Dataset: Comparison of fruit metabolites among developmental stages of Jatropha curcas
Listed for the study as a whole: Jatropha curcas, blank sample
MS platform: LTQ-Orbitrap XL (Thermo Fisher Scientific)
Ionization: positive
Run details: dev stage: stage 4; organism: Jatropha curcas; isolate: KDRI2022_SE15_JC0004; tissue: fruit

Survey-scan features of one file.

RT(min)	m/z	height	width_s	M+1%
22.94	166.036	5.6e4	477	-
22.97	923.115	1.4e5	21	60
22.97	534.936	4.8e4	19	19
23.01	411.700	8.9e4	51	-
23.01	343.154	5.2e4	13	-
23.04	437.144	4.7e5	8	26
23.04	493.207	1.0e5	10	-
23.04	535.275	9.3e4	13	-
23.04	1110.163	7.3e4	15	-
23.04	617.282	6.6e4	8	63
23.04	545.199	6.5e4	10	-
23.04	281.086	5.7e4	8	-
23.04	561.173	4.3e4	8	-
23.04	1030.137	4.3e4	21	58
23.07	375.238	1.6e5	11	15
23.07	321.108	1.5e5	9	20
23.07	213.185	7.6e4	11	-
23.07	422.144	6.5e4	8	-
23.07	938.098	5.1e4	21	27
23.10	843.089	9.7e4	21	42
23.13	699.171	1.3e5	9	28
23.13	273.076	6.5e4	9	-
23.16	538.228	3.0e5	9	32
23.16	341.138	2.7e5	9	22
23.16	371.206	1.2e5	13	20
23.16	235.096	1.0e5	9	-
23.16	626.208	8.3e4	9	-
23.16	543.183	5.1e4	7	-
23.16	553.261	4.5e4	53	-
23.19	209.154	4.3e4	21	-
23.26	345.170	2.6e5	9	25
23.26	451.123	1.8e5	9	24
23.26	494.259	6.7e4	9	-
23.26	305.065	5.4e4	9	-
23.26	221.117	5.0e4	9	-
23.29	377.180	1.9e5	11	17
23.29	412.218	1.2e5	11	-
23.29	235.185	9.2e4	70	-
23.29	235.175	8.4e4	30	-
23.29	307.102	5.9e4	9	-
23.32	615.832	4.3e4	9	-
23.35	373.222	3.7e5	10	20
23.35	211.169	2.9e5	10	14
23.35	359.112	1.5e5	8	16
23.35	229.180	1.1e5	10	-
23.35	667.260	9.8e4	10	27
23.35	391.233	9.8e4	10	-
23.35	193.159	5.8e4	10	-
23.35	477.248	4.7e4	11	-
23.35	538.192	4.3e4	9	-
23.38	177.034	3.6e5	13	-
23.38	235.175	7.5e4	19	-
23.41	221.024	4.2e4	15	-
23.45	815.094	1.7e5	15	41
23.45	766.328	4.5e4	11	-
23.48	1002.142	7.8e4	15	46
23.48	361.165	6.8e4	19	-
23.51	553.596	5.2e4	9	-
23.51	373.128	4.3e4	9	-
23.54	343.118	1.3e5	9	20
23.57	177.034	3.4e5	17	-
23.57	969.398	1.7e5	19	49
23.57	291.098	1.5e5	9	14
23.57	1146.755	7.1e4	78	-
23.57	461.144	4.3e4	11	-
23.60	331.154	1.3e5	13	-
23.60	380.228	1.2e5	9	23
23.60	201.149	8.0e4	11	-
23.60	165.127	8.0e4	9	-
23.60	183.138	7.6e4	8	-
23.60	363.201	7.4e4	9	-
23.60	311.113	5.0e4	9	-
23.60	251.185	4.9e4	21	-
23.63	328.139	6.0e4	9	19
23.63	834.909	5.6e4	64	-
23.63	163.075	5.2e4	15	-
23.67	539.228	9.8e4	13	32
23.67	385.165	8.5e4	15	-
23.67	207.102	5.1e4	15	-
23.67	296.243	4.3e4	21	-
23.70	415.449	5.2e4	13	-
23.70	509.217	5.1e4	17	-
23.73	251.034	4.6e4	199	-
23.76	843.089	2.6e5	19	37
23.76	371.206	5.6e4	17	-
23.79	418.280	2.6e5	10	21
23.79	395.204	1.1e5	10	-
23.79	226.601	8.0e4	8	-
23.79	443.186	6.9e4	10	-
23.79	411.178	6.1e4	8	-
23.79	193.159	4.4e4	8	-
23.82	177.034	3.3e5	17	-
23.82	1030.137	1.1e5	19	50
23.86	766.328	4.6e4	12	-
23.89	361.165	9.5e4	12	-
23.92	331.154	1.0e5	11	24
23.92	712.260	5.3e4	15	55
23.92	396.202	5.0e4	10	-
23.92	401.157	4.4e4	8	-
23.95	436.342	5.3e4	119	-
23.95	535.271	4.3e4	13	-
23.98	235.175	7.0e4	57	-
24.05	753.093	3.1e5	15	37
24.05	940.142	1.3e5	15	43
24.05	165.055	4.3e4	11	-
24.08	885.378	3.2e5	9	43
24.08	417.118	3.2e5	9	24
24.08	241.204	1.2e5	9	30
24.08	739.114	4.9e4	9	58
24.11	428.249	4.2e4	11	-
24.14	405.191	7.3e4	9	-
24.17	177.034	3.2e5	52	-
24.17	777.351	1.3e5	9	73
24.17	435.201	4.3e4	11	-
24.33	559.032	8.5e4	13	56
24.33	981.085	7.7e4	9	49
24.33	1019.040	7.3e4	11	45
24.33	1051.048	4.8e4	11	29
24.33	538.519	4.7e4	7	-
24.36	637.249	2.4e5	9	32
24.36	551.046	1.3e5	15	64
24.36	684.286	1.3e5	9	30
24.36	1003.067	1.1e5	13	48
24.36	593.259	1.1e5	9	21
24.42	130.008	2.1e5	20	-
24.45	564.268	4.2e4	32	-
24.48	171.035	8.4e4	483	-
24.48	207.102	6.7e4	11	-
24.48	341.138	5.3e4	9	-
24.51	345.060	9.7e4	7	-
24.51	275.091	9.6e4	7	-
24.51	137.060	9.2e4	9	-
24.51	303.123	7.0e4	9	-
24.51	682.271	5.7e4	9	26
24.54	665.244	1.6e5	9	37
24.54	464.155	6.5e4	7	-
24.54	179.070	4.8e4	11	-
24.54	602.296	4.5e4	9	-
24.57	739.114	1.9e5	9	34
24.57	587.103	1.6e5	9	27
24.57	926.163	6.9e4	9	44
24.57	774.152	4.8e4	11	50
24.64	235.176	8.9e4	17	-
24.64	235.186	8.7e4	32	-
24.64	102.093	4.6e4	36	-
24.67	130.008	2.0e5	13	-
24.67	182.985	9.2e4	317	-
24.67	235.175	6.8e4	53	-
24.70	439.069	5.3e4	9	-
24.70	323.106	5.2e4	9	-
24.73	407.170	6.3e4	11	-
24.73	130.159	5.8e4	26	-
24.76	391.175	1.3e5	9	-
24.76	389.159	7.9e4	11	19
24.76	361.165	6.2e4	11	-
24.76	627.241	5.6e4	8	35
24.76	551.227	4.4e4	8	-
24.80	341.232	2.9e5	11	18
24.80	323.222	7.6e4	9	-
24.83	195.065	1.1e5	11	-
24.86	739.114	3.3e5	9	38
24.86	926.163	9.2e4	11	50
24.86	141.959	7.6e4	252	-
24.86	423.201	5.7e4	8	-
24.86	440.228	4.3e4	11	-
24.92	130.008	1.9e5	11	-
24.98	585.303	5.5e4	9	-
25.05	132.004	1.7e5	177	-
25.11	130.008	2.0e5	8	-
25.11	199.180	6.6e4	164	-
25.14	439.069	5.5e4	9	-
25.17	177.034	3.3e5	13	-
25.17	489.233	2.2e5	11	25
25.17	524.270	2.1e5	11	25
25.17	507.244	8.9e4	9	20
25.20	235.175	7.5e4	43	-
25.23	558.920	4.5e4	9	-
25.33	465.212	3.7e5	9	29
25.33	391.175	1.1e5	9	20
25.33	343.154	9.7e4	9	21
25.33	389.159	7.7e4	9	25
25.33	510.270	7.1e4	9	31
25.33	482.238	6.8e4	9	-
25.33	435.201	6.1e4	7	39
25.33	627.241	6.0e4	9	-
25.33	534.936	5.5e4	21	-
25.33	419.191	5.3e4	15	-
25.33	407.170	4.7e4	9	-
25.33	361.165	4.6e4	13	-
25.36	111.020	6.8e4	217	-
25.45	130.008	1.9e5	28	-
25.54	517.264	2.7e5	9	25
25.61	619.287	4.4e4	8	-
25.67	171.149	3.7e5	331	-
25.70	113.964	5.0e4	142	-
25.70	145.035	4.3e4	403	-
25.73	199.180	6.7e4	643	-
25.76	364.212	6.3e4	11	-
25.76	417.118	5.6e4	8	-
25.76	841.074	4.3e4	26	-
